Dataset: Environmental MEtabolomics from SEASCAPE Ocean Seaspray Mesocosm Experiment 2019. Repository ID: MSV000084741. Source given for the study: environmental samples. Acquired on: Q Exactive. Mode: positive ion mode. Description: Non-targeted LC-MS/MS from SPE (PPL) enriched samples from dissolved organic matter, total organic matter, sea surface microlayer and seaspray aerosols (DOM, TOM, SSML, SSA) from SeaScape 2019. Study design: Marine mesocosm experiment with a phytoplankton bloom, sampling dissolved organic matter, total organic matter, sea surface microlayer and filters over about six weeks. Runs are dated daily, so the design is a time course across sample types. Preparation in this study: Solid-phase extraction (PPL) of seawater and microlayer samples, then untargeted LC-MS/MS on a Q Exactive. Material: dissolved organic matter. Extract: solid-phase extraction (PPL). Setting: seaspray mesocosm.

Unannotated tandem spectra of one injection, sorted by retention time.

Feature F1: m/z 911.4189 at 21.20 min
198.9646,49 224.9446,3 242.9544,32 311.0897,57 337.0701,2 355.0795,100 467.2044,95 468.2090,3

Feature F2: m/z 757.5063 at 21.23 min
202.9617,21 235.1303,18 249.7719,5 353.2842,60 407.2953,28 420.8182,5 435.2892,100 515.2488,21 533.2567,18 616.6181,5

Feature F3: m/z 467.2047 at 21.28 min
62.9815,4 198.9645,100 199.9675,3 224.9437,3 242.9543,57 311.0897,66 312.0927,8 355.0794,70 356.0826,8 467.2044,22

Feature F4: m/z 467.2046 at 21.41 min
62.9816,4 198.9648,100 199.9680,3 224.9444,3 242.9546,55 311.0900,65 312.0933,7 355.0799,70 356.0830,8 467.2049,20

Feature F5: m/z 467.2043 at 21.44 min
62.9816,5 198.9648,100 199.9676,3 224.9440,4 242.9546,57 311.0900,65 312.0930,7 355.0799,74 356.0830,8 467.2050,21

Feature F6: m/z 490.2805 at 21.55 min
79.9318,5 202.9617,100 220.9725,99 232.9919,5 235.1291,9 301.3609,5 384.2918,6 392.7192,5 426.7672,5 458.3348,19

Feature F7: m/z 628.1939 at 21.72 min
144.1023,14 152.0162,4 214.0480,3 236.1493,100 312.1612,3 400.3057,16 418.3148,49 428.3354,22 446.3472,71 474.3603,3

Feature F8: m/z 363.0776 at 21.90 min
116.8564,1 161.9622,1 197.9731,1 221.1329,1 264.2464,1 293.2096,1 327.9637,1 344.4121,1 348.0547,3 363.0771,100

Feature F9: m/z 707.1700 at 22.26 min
191.1830,21 236.1489,97 327.0765,75 328.0789,29 446.3484,23 454.2253,35 472.3604,27 548.6127,21 587.4108,100 707.1767,86

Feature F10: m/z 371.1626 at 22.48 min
71.9659,2 126.1428,2 196.0606,2 232.9813,2 329.1920,6 359.9966,2 371.1632,100

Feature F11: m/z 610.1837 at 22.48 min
91.0571,100 167.0554,53 239.0948,91 268.9787,32 285.0095,87 299.0615,95 303.0199,41 344.9762,25 355.0697,65 418.9950,34

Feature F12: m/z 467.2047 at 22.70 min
60.0624,5 62.9812,5 142.0169,5 198.9647,100 242.9539,49 248.0841,6 311.0898,65 347.7372,5 355.0793,71 467.2030,29

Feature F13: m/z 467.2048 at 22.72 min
79.9648,7 198.9645,100 216.8009,5 242.9542,57 263.8935,5 290.7428,5 311.0896,59 327.0768,14 355.0794,75 467.2022,22

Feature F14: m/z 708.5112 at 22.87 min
236.1490,6 383.1423,7 439.2030,37 472.3625,2 495.2658,100 551.3293,20

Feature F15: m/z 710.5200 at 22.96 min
227.2002,5 439.2023,13 440.2070,35 441.2073,28 495.2635,13 496.2687,83 497.2718,100 552.3339,16 553.3356,29 687.7117,5

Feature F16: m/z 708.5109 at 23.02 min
236.1485,3 383.1404,7 439.2032,38 495.2657,100 551.3278,22 607.3872,3

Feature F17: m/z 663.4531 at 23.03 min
327.0781,4 383.1402,27 439.2028,75 495.2653,100 551.3294,7

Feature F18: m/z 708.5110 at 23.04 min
236.1480,2 383.1404,5 439.2033,35 495.2656,100 551.3284,22

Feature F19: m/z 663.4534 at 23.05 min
327.0779,4 383.1406,30 439.2030,77 495.2656,100 551.3306,7

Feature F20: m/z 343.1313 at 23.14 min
89.8596,6 110.9759,5 118.9276,6 152.8403,5 198.9606,6 243.8666,5 281.0469,5 313.1684,6 332.0788,6 343.1324,100

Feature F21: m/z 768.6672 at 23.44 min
97.1003,7 111.1159,7 125.1314,3 126.0548,29 253.0231,5 310.9964,4 348.3245,7 358.3070,7 376.3208,100 768.6605,11

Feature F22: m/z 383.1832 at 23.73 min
102.9032,3 142.9384,71 150.9642,3 210.1239,3 218.0969,4 255.9018,4 326.3549,3 331.1475,3 344.3995,3 383.1833,100

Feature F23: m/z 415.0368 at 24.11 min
68.9921,7 91.0571,58 96.0694,6 113.8495,6 114.0720,9 119.0849,18 344.9758,100 363.0601,7 367.9908,10 369.3271,6

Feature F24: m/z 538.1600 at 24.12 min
91.0571,26 149.0449,22 167.0554,58 169.0518,14 299.0617,87 300.0622,41 301.0592,100 344.9749,14 346.9743,34 361.0266,16

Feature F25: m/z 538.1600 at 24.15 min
91.0572,26 149.0448,16 167.0554,52 169.0522,16 299.0620,84 300.0622,40 301.0593,100 344.9742,11 346.9748,31 361.0269,14

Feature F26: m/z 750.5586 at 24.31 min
68.9242,4 71.0852,15 85.1005,9 102.8518,4 216.7787,4 251.0457,5 327.0781,100 453.2187,92 483.6823,5 579.3619,31

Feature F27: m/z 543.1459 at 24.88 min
105.0789,3 291.1513,4 362.4029,4 374.9579,15 376.7845,4 405.4615,5 442.0713,3 460.5017,4 463.1894,12 543.1459,100

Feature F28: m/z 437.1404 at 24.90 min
191.0367,53 205.0521,38 207.0316,42 232.0762,41 233.0836,100 246.0914,82 247.0992,30 334.1676,73 414.1243,35 432.1351,64

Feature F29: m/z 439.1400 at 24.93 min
193.0317,56 207.0469,24 209.0264,35 234.0708,45 235.0786,100 248.0863,78 249.0951,20 336.1623,53 416.1195,31 434.1304,62

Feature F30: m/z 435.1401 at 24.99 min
269.0980,6 351.0700,8 367.0656,12 369.0815,29 387.0924,6 389.1076,40 407.1184,100 412.1237,40 430.1346,24 435.1378,6
